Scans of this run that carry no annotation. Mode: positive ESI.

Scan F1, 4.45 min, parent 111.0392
74.978:16.5
79.020:20.7
87.004:29.6
88.023:100.0
91.027:14.5
97.029:56.9
108.020:20.8

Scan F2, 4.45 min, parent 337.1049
155.064:7.4
162.134:11.6
202.113:10.8
246.113:8.2
266.836:10.5
270.868:6.9
272.899:8.4
275.857:4.9
301.093:2.8
303.231:6.8
309.151:10.2
320.912:6.6
323.121:7.3
334.780:3.9
335.180:5.1
335.220:8.1
337.104:100.0

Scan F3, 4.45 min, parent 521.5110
103.073:17.3
129.108:21.9
155.001:18.1
209.112:21.4
233.065:20.4
247.924:21.9
291.858:17.7
299.925:17.9
360.852:23.5
395.478:22.1
434.843:22.5
436.196:21.4
454.936:18.3
498.515:51.4
499.492:21.0
507.504:100.0
508.511:21.4
516.505:18.3

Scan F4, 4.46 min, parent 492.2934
103.074:97.2
156.082:69.3
161.116:42.1
177.112:44.9
238.141:59.7
242.026:55.7
245.868:48.3
261.143:44.9
282.172:40.9
332.187:48.9
378.202:56.8
407.095:47.2
434.240:41.5
457.848:100.0
489.281:55.1
489.794:47.7
489.818:44.3
490.306:69.3

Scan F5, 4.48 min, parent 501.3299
89.057:81.9
103.075:85.8
117.097:66.7
147.102:100.0
175.096:58.3
177.104:58.3
181.060:53.4
265.156:51.5
266.171:50.5
297.199:52.0
297.326:52.9
346.982:52.0
368.904:52.9
404.161:60.8
405.825:56.4
417.278:58.8
442.491:53.9
480.979:57.9

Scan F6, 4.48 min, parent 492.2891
96.055:57.3
103.078:79.9
117.094:65.3
131.095:47.7
136.083:57.8
147.098:44.2
164.110:46.2
209.145:50.7
275.075:53.2
303.843:66.3
315.051:46.7
336.325:44.7
359.193:100.0
392.839:52.7
416.457:45.2
423.142:44.7
447.016:45.2
483.847:49.2

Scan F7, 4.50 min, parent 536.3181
117.090:38.2
147.102:17.6
177.109:14.8
195.123:11.9
199.092:11.5
209.132:15.2
235.238:11.4
307.149:12.6
389.183:11.4
390.895:12.8
411.332:13.2
470.982:12.6
477.257:11.0
512.201:12.7
521.446:11.6
533.320:17.9
534.333:13.7
536.316:100.0

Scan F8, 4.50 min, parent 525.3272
103.075:100.0
117.094:99.2
133.090:38.2
161.122:70.9
168.987:39.8
221.146:41.9
279.172:36.9
288.204:66.0
289.170:37.4
291.055:45.7
314.854:43.2
338.139:36.5
391.231:34.9
460.864:38.2
463.812:40.3
476.761:36.1
506.997:42.3
523.282:43.2

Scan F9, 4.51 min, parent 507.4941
229.926:23.1
244.122:38.0
246.983:26.1
267.117:35.6
279.085:25.0
299.178:31.8
309.119:37.8
370.841:21.7
385.241:21.2
395.483:35.1
433.938:22.8
451.493:21.7
469.034:21.5
476.847:23.1
495.812:35.3
498.500:33.4
505.278:31.8
507.500:100.0

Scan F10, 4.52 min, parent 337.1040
123.117:14.3
127.041:13.6
165.022:11.6
200.098:10.1
233.904:18.7
241.946:14.1
250.181:10.7
251.910:10.2
277.219:10.8
290.894:13.6
293.892:17.9
299.908:14.0
309.146:11.1
311.182:14.4
313.210:9.0
329.886:12.0
335.209:16.2
337.109:100.0

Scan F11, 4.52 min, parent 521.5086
89.060:25.9
101.060:22.5
131.102:27.4
165.113:23.0
167.104:28.3
201.075:25.2
303.195:22.3
320.973:25.9
321.234:21.1
442.002:28.1
451.490:47.2
493.950:23.2
498.501:87.4
498.999:26.1
504.845:21.5
507.499:100.0
509.495:40.7
510.089:24.0

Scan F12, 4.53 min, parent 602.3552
117.093:15.7
120.031:8.5
147.101:17.1
195.115:9.6
325.046:8.8
332.896:11.9
377.991:9.0
389.394:10.1
391.265:11.9
412.360:9.1
437.180:8.9
473.258:9.4
486.367:8.4
592.411:8.9
599.375:8.7
599.860:33.8
600.377:23.2
602.361:100.0

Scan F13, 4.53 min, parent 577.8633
87.045:55.5
103.074:100.0
141.128:45.0
158.092:45.4
245.152:45.4
250.086:48.8
291.070:47.9
298.193:45.4
383.051:45.9
413.044:57.9
483.944:45.9
487.846:46.4
531.581:44.5
532.286:45.9
574.416:46.9
575.384:77.5
575.885:46.4
577.868:68.4

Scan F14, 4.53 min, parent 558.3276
103.068:29.4
104.082:49.5
117.090:46.8
133.086:44.4
147.098:24.3
158.092:28.6
161.116:27.8
329.109:35.2
347.237:26.2
356.177:22.8
357.002:28.1
383.220:34.9
483.012:24.1
507.287:31.5
539.178:38.6
555.840:38.9
556.273:28.1
558.331:100.0

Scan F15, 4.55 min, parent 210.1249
85.065:15.2
99.045:27.0
123.043:17.4
126.059:21.3
147.101:17.1
149.067:24.2
192.129:22.2
210.124:100.0

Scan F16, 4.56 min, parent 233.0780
128.086:10.1
154.992:19.0
191.022:22.2
201.115:56.5
210.127:47.5
211.962:32.5
215.095:20.3
226.220:15.4
233.077:100.0

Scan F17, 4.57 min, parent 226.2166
127.113:26.6
143.947:27.2
145.177:39.6
166.955:5.1
191.151:24.8
194.108:31.7
197.018:35.0
206.974:27.2
226.216:100.0

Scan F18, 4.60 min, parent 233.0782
174.931:10.9
180.179:11.5
204.949:9.1
205.109:6.6
233.080:100.0

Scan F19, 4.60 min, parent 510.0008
103.079:23.1
107.082:14.7
111.046:19.3
133.087:23.0
147.101:20.4
168.980:18.5
177.111:22.4
190.954:14.7
207.135:17.3
224.119:17.4
275.136:15.0
387.118:14.9
429.295:19.9
444.824:18.3
454.300:22.1
498.492:82.2
507.501:100.0
508.289:16.1

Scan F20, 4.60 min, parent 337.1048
165.087:11.6
176.911:12.2
195.066:9.8
243.111:9.8
263.081:12.6
286.012:5.7
288.853:9.6
292.928:13.4
301.024:12.0
311.875:11.7
317.211:9.9
318.655:11.3
326.901:13.2
329.902:13.7
334.991:9.5
335.187:19.5
335.213:27.6
337.104:100.0

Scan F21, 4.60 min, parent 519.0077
213.114:14.3
242.923:18.1
272.895:16.5
428.299:14.5
441.500:14.3
451.490:23.3
462.272:15.4
480.504:16.3
487.318:15.6
498.490:23.0
498.988:40.2
501.994:13.9
502.299:15.9
502.550:14.3
503.343:15.9
507.501:100.0
507.991:25.9
508.334:14.6

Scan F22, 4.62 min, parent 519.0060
103.075:28.7
147.106:31.2
177.114:23.9
236.232:22.3
239.146:19.7
272.069:21.3
274.127:22.3
324.286:22.3
365.270:26.4
469.162:22.0
474.801:24.1
498.491:100.0
507.500:75.4
507.977:25.2
516.998:26.6
517.079:22.3
517.300:20.6
519.003:40.4

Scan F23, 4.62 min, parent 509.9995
117.091:36.0
133.083:39.0
158.112:16.3
171.978:18.5
183.062:18.9
235.150:15.9
240.233:26.0
263.226:16.9
289.015:16.3
293.171:17.7
368.870:17.7
409.863:23.8
498.500:52.5
498.995:17.5
506.969:18.7
507.280:17.7
507.499:100.0
507.995:29.9

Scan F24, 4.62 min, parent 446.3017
91.060:18.1
108.074:22.2
110.067:22.0
144.108:16.6
151.086:17.2
179.104:17.6
199.091:22.2
261.177:16.4
262.216:16.8
284.340:17.0
306.132:15.8
353.851:17.0
381.242:32.4
382.253:18.3
400.303:55.0
420.850:17.6
438.379:18.7
446.302:100.0

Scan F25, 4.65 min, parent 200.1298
97.967:19.5
98.975:16.4
169.040:17.3
170.052:16.4
180.115:5.1
181.179:12.6
191.122:38.7
200.130:100.0

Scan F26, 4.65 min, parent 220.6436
109.103:12.8
134.999:10.8
191.125:38.4
200.127:71.5
200.186:17.7
200.256:14.3
201.120:9.9
203.790:14.0
203.905:18.7
209.136:100.0
210.135:17.1
215.089:10.5
218.143:30.2

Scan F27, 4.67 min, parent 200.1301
107.970:43.2
109.103:60.1
131.000:39.4
153.006:49.2
159.978:56.8
173.120:37.7
183.101:36.1
196.047:36.1
200.133:100.0

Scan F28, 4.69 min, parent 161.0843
120.977:39.1
125.988:100.0
138.991:50.9
141.960:89.4

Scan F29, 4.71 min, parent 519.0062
89.063:15.6
131.060:22.3
168.947:17.0
250.911:15.7
309.915:22.1
313.811:25.8
327.223:18.5
347.661:17.3
433.255:21.4
436.507:21.6
498.494:26.1
498.555:18.7
498.991:29.2
507.509:100.0
507.994:23.2
508.488:19.7
510.004:29.2
516.534:21.8

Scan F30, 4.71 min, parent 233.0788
123.119:13.2
198.118:3.7
198.951:7.3
199.927:8.5
227.971:12.5
233.078:100.0

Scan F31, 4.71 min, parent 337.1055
83.051:14.1
224.119:10.4
233.090:9.8
234.856:11.0
240.885:10.9
271.128:9.9
271.902:10.2
277.230:3.4
282.876:5.6
298.206:5.0
335.134:6.0
335.217:49.5
337.105:100.0

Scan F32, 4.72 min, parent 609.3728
103.074:100.0
158.092:24.4
177.115:35.1
190.115:26.9
191.129:24.4
209.127:27.2
227.161:24.2
242.157:31.5
333.817:31.8
386.476:28.0
418.310:27.4
467.707:32.3
471.303:33.7
472.907:33.9
474.812:28.8
542.889:30.7
606.350:37.2
606.900:57.9

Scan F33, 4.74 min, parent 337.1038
95.105:14.7
117.092:19.3
242.921:11.0
269.915:20.3
270.930:11.2
289.058:19.3
290.894:13.5
299.108:15.1
335.153:12.2
335.184:23.1
335.227:35.5
337.106:100.0

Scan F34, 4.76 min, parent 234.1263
160.011:100.0
169.041:81.4
175.079:50.0
213.754:17.6
214.940:61.1
216.019:59.2
216.249:92.6
218.032:78.7
222.857:38.0
223.951:72.2
225.234:94.4
225.267:48.1
229.972:42.6
230.982:78.7
232.111:46.3

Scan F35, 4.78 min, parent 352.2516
140.064:8.6
175.089:17.3
176.906:10.4
179.110:7.3
184.064:13.9
221.930:12.5
234.072:7.9
255.990:8.3
260.115:15.6
287.923:10.2
293.169:8.2
294.856:10.9
295.005:10.5
303.864:15.5
322.905:5.5
328.162:9.7
332.894:15.4
352.249:100.0

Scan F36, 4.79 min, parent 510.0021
160.050:24.7
205.118:24.0
300.966:21.7
311.079:23.5
336.775:29.1
343.137:20.8
370.881:25.2
390.797:20.8
395.483:18.9
415.290:19.6
443.081:20.5
459.319:21.4
498.490:74.1
498.539:20.8
499.021:29.1
499.520:23.8
507.496:100.0
507.999:35.2

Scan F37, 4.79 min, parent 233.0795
103.055:14.1
163.079:16.4
185.922:23.2
207.048:20.1
208.059:18.5
212.110:25.5
216.043:3.3
217.110:16.0
231.061:14.1
233.079:100.0

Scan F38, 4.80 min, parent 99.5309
79.017:22.7
88.023:20.3
91.025:28.1
97.028:100.0

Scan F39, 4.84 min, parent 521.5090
117.089:10.1
128.068:9.2
163.028:9.0
238.158:9.3
289.732:12.3
338.267:10.2
381.944:10.1
391.098:9.1
431.949:8.3
451.488:8.8
464.013:9.4
498.495:12.6
498.991:8.4
499.119:8.8
507.496:100.0
508.499:14.4
511.043:8.7
516.510:13.3

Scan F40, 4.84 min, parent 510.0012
117.091:33.3
127.112:22.5
177.114:24.3
179.058:26.3
232.930:26.3
236.964:18.6
268.925:27.6
372.042:19.5
386.469:22.5
434.460:22.5
498.504:20.3
499.005:28.2
502.396:21.2
504.012:21.0
507.305:46.4
507.493:100.0
507.651:26.0
508.002:29.3

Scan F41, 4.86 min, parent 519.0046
191.129:54.0
216.139:31.1
247.103:27.3
282.847:27.3
345.854:43.4
386.477:27.9
399.263:32.5
460.459:30.5
484.280:38.1
492.889:27.0
498.491:27.0
499.488:27.9
499.787:29.9
503.392:29.0
507.499:100.0
507.986:33.7
516.503:44.9
517.306:32.8

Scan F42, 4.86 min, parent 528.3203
103.075:28.3
117.091:13.3
131.104:7.9
133.082:6.6
187.112:6.1
191.126:16.7
199.066:7.0
407.214:6.5
448.861:7.4
480.481:8.1
498.486:15.4
507.498:9.4
516.479:10.4
519.512:8.2
525.298:8.7
525.331:6.7
526.339:21.9
528.320:100.0

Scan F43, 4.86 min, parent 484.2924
103.081:16.7
117.090:28.1
134.088:18.3
187.109:22.6
191.129:22.0
205.145:16.3
260.159:18.1
294.820:19.2
300.206:18.8
305.846:16.3
324.173:21.5
350.869:19.0
402.183:19.2
428.857:33.9
464.879:17.9
473.318:18.5
481.283:19.2
484.294:100.0

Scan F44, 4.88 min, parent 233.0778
209.951:14.3
221.069:6.9
233.078:100.0

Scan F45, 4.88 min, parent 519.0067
103.078:78.1
127.074:36.1
133.083:35.2
178.117:44.3
336.179:36.1
341.004:39.8
348.327:38.9
350.152:35.5
395.484:53.4
419.239:35.5
498.490:100.0
498.547:34.7
499.284:40.9
507.501:40.1
507.982:42.3
508.513:60.5
516.500:38.6
517.311:54.5

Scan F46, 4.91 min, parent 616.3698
89.062:8.2
103.077:22.7
121.085:6.9
133.084:13.7
147.109:15.5
158.090:8.1
161.115:10.5
175.133:8.6
298.274:18.8
316.282:8.8
317.292:9.5
401.325:7.8
448.902:6.9
478.140:8.2
594.327:7.0
603.991:7.9
613.898:23.5
616.370:100.0

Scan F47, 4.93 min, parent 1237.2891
135.118:7.6
161.065:8.3
252.268:5.7
280.267:37.8
281.268:6.9
298.274:14.8
316.286:100.0
317.299:14.4
396.231:8.8
597.160:6.2
741.240:5.9
815.880:9.6
834.568:5.6
854.467:8.9
922.962:5.8
1075.585:8.8
1223.701:10.0
1235.610:7.0

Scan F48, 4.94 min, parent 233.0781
161.134:14.0
173.077:13.9
180.222:6.3
195.083:15.0
209.967:2.5
233.078:100.0

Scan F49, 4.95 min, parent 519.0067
103.100:36.4
177.011:34.2
267.035:39.6
277.937:35.6
322.175:32.7
373.248:36.0
430.883:32.7
433.939:39.3
437.284:37.8
483.870:33.8
496.558:37.1
498.494:100.0
507.494:53.5
508.000:51.7
510.492:37.8
516.506:62.9
517.298:39.3
517.344:39.3

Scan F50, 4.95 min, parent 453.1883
103.078:23.9
133.084:19.2
222.031:20.7
241.079:15.6
243.112:14.7
246.968:20.7
254.244:18.4
278.187:20.7
327.234:18.2
372.988:19.2
375.715:14.7
379.201:16.2
398.859:17.9
436.273:23.3
443.278:27.6
450.988:18.6
451.277:16.7
453.186:100.0

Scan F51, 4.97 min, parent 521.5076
117.112:37.6
226.969:41.5
229.938:36.9
378.961:39.9
395.487:38.0
397.870:38.0
432.477:48.3
444.852:38.8
446.816:36.5
454.225:36.9
486.177:37.3
490.331:43.3
498.491:100.0
499.485:39.2
507.498:82.1
508.509:38.4
516.503:80.2
519.295:55.9

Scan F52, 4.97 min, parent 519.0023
292.148:23.1
319.928:21.4
352.147:28.6
354.979:19.8
369.009:19.5
395.488:48.1
432.822:20.0
441.136:25.7
442.486:22.6
480.477:26.2
494.341:26.2
497.998:24.5
498.485:92.4
499.004:24.3
507.505:100.0
508.011:41.9
509.989:28.6
517.318:23.1

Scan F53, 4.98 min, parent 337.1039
173.140:6.4
189.047:6.9
224.064:12.4
255.054:8.3
256.909:7.0
259.164:7.6
267.851:10.9
274.102:13.2
275.083:6.7
297.063:7.1
299.896:18.8
317.127:8.6
317.290:12.2
319.183:6.0
325.002:10.3
335.230:10.3
335.298:21.1
337.105:100.0

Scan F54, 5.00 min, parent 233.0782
135.114:15.9
193.947:32.2
205.240:3.7
233.079:100.0

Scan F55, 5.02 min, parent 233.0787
174.970:16.6
207.064:28.2
208.052:2.1
233.075:100.0

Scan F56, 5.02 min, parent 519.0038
89.067:24.1
133.093:28.7
147.105:29.6
271.154:26.1
292.974:22.7
427.172:25.3
433.940:51.8
442.486:36.6
456.832:24.5
498.497:100.0
499.004:53.0
507.494:47.6
507.585:23.3
508.046:27.5
509.533:23.9
516.515:24.3
517.276:27.1
517.309:50.8

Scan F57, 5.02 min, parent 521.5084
103.075:29.3
131.106:23.4
147.099:36.2
147.118:16.0
177.110:18.6
221.144:19.7
227.970:20.1
239.151:15.7
253.158:17.6
354.787:14.6
435.918:15.7
443.829:16.7
498.483:34.3
498.990:14.6
507.500:100.0
508.003:16.0
510.487:17.0
518.999:20.7

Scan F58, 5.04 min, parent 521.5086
90.063:35.2
103.075:100.0
133.085:48.2
134.091:39.8
147.101:64.1
159.162:34.8
161.120:86.2
177.114:37.0
191.123:39.1
196.113:42.0
253.153:34.4
326.211:50.7
416.373:47.1
480.547:34.1
494.813:38.4
507.510:99.7
516.502:44.2
519.322:60.9

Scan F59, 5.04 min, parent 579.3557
103.076:11.2
117.092:15.2
131.106:7.6
143.101:7.7
147.100:9.2
187.110:7.7
191.187:7.1
207.049:7.1
231.133:8.2
328.187:7.8
363.339:7.2
536.915:7.4
566.326:7.9
571.130:7.8
576.354:9.7
576.868:15.2
577.378:9.5
579.354:100.0

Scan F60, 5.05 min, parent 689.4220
103.074:17.9
117.091:26.4
129.095:13.2
147.101:27.6
157.107:9.4
161.117:12.6
177.114:12.5
191.124:12.0
239.155:9.9
384.001:9.1
414.978:10.0
434.254:9.1
475.289:8.9
504.817:11.4
505.788:8.9
686.938:19.8
687.433:20.0
689.418:100.0

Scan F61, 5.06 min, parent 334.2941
92.059:7.7
188.910:6.9
195.029:7.8
219.061:11.5
231.094:4.4
243.087:11.6
258.911:11.2
260.888:4.8
266.953:7.5
273.195:6.1
273.228:8.6
292.152:2.5
298.275:12.4
298.911:6.4
314.264:7.1
315.273:7.8
316.287:22.9
334.294:100.0

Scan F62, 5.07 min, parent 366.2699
93.060:6.7
101.059:21.8
110.070:16.1
139.036:25.4
156.077:22.5
176.051:15.3
179.101:14.1
226.116:23.3
255.876:23.5
261.911:23.7
265.138:9.6
320.375:22.8
324.216:17.3
326.911:26.4
347.200:25.2
355.899:21.8
359.138:13.0
366.273:100.0

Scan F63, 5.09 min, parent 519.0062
89.062:15.1
117.090:30.2
147.101:18.2
161.117:25.3
172.011:15.3
223.149:14.2
256.976:12.9
263.057:13.2
435.266:14.6
451.501:18.6
498.489:37.2
502.820:15.1
507.493:100.0
508.496:20.9
516.505:18.8
517.052:17.3
517.308:33.5
519.005:25.7

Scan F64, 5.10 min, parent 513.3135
129.092:7.1
169.059:10.0
180.106:9.0
187.115:17.9
201.128:7.1
247.946:8.1
440.186:7.9
463.304:8.4
487.445:8.2
496.274:10.4
497.758:8.4
498.493:13.8
499.004:10.1
507.999:22.7
510.305:31.5
510.822:11.9
511.320:15.5
513.312:100.0

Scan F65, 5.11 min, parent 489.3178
87.046:34.1
103.074:82.4
104.081:26.2
117.091:100.0
161.114:23.8
219.120:29.2
234.090:30.3
243.119:24.9
270.145:27.0
271.157:29.5
275.884:25.1
283.172:38.1
314.169:24.3
342.817:25.1
413.272:29.7
467.300:49.7
470.810:23.0
487.291:22.4

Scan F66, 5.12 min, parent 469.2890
89.066:41.0
117.086:52.8
131.108:63.4
147.107:100.0
169.914:65.2
202.116:90.7
273.189:66.5
276.174:43.5
309.123:45.3
313.200:45.3
320.192:40.4
356.852:61.5
429.998:44.7
435.832:45.3
448.333:57.8
449.287:41.6
466.274:50.3
466.810:53.4

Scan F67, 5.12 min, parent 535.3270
103.076:16.0
105.029:13.7
117.095:12.0
161.115:12.3
239.876:11.2
283.172:14.1
320.892:14.3
396.197:13.7
411.972:19.2
419.832:15.1
429.872:12.6
449.281:11.9
456.277:12.2
478.244:16.0
503.332:12.9
508.894:18.8
532.809:15.8
535.328:100.0

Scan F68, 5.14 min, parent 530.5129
103.077:36.1
229.914:34.9
259.088:34.9
271.160:36.9
323.127:36.9
350.898:37.6
374.315:34.9
388.349:34.5
389.855:47.1
426.285:38.8
431.163:38.8
434.982:36.1
437.844:38.4
498.501:100.0
507.514:40.0
519.002:35.3
520.509:40.8
524.971:38.8

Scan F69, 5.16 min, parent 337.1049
269.919:6.4
270.102:6.3
271.878:10.5
293.158:4.8
307.153:6.3
310.143:5.4
316.098:1.9
318.172:4.8
334.185:3.4
335.095:5.1
335.183:6.3
335.221:20.4
337.106:100.0

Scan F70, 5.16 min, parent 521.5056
180.111:33.0
216.123:32.4
297.193:33.9
321.931:41.9
339.934:34.5
348.856:39.8
351.824:29.5
371.836:31.0
386.173:38.1
391.218:31.0
411.050:37.5
436.037:30.4
442.471:30.4
498.495:85.5
498.667:35.7
507.500:100.0
507.997:54.0
519.333:68.2

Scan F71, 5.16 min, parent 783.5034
147.103:8.0
285.165:7.7
370.771:6.3
437.183:6.6
462.516:5.9
522.263:6.0
524.228:6.1
550.773:5.9
583.769:5.8
599.459:8.2
614.249:6.7
685.880:7.9
697.303:6.9
714.880:6.7
733.991:6.2
777.452:8.0
779.925:5.6
783.505:100.0

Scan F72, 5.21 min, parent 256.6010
85.100:30.4
137.085:46.5
141.089:37.8
145.120:26.7
156.045:37.8
160.041:52.5
163.125:34.1
181.064:37.3
185.151:21.7
201.160:13.4
204.181:35.9
245.095:100.0

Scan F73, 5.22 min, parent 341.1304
136.922:13.3
154.932:14.6
172.943:13.0
190.955:21.9
191.956:2.7
208.962:10.9
240.236:3.1
243.166:2.6
244.147:4.2
281.165:3.1
302.720:4.5
305.114:6.2
305.146:3.8
306.103:2.7
312.251:3.2
323.118:7.7
324.129:2.9
341.130:100.0

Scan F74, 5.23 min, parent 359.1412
136.919:9.3
172.940:5.7
190.952:25.0
208.963:10.0
243.157:5.3
268.262:4.9
279.190:4.5
305.106:9.2
323.116:7.8
341.130:100.0
342.124:7.7
343.139:5.0
357.311:7.1
359.139:73.5

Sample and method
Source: Homo sapiens
Acquired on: maXis
Clinical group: healthy
Extract: ethanol-water 1:1
Method: C18 reverse phase, ESI positive, maXis
Material: facial skin swab
Project: Shiseido skin samples
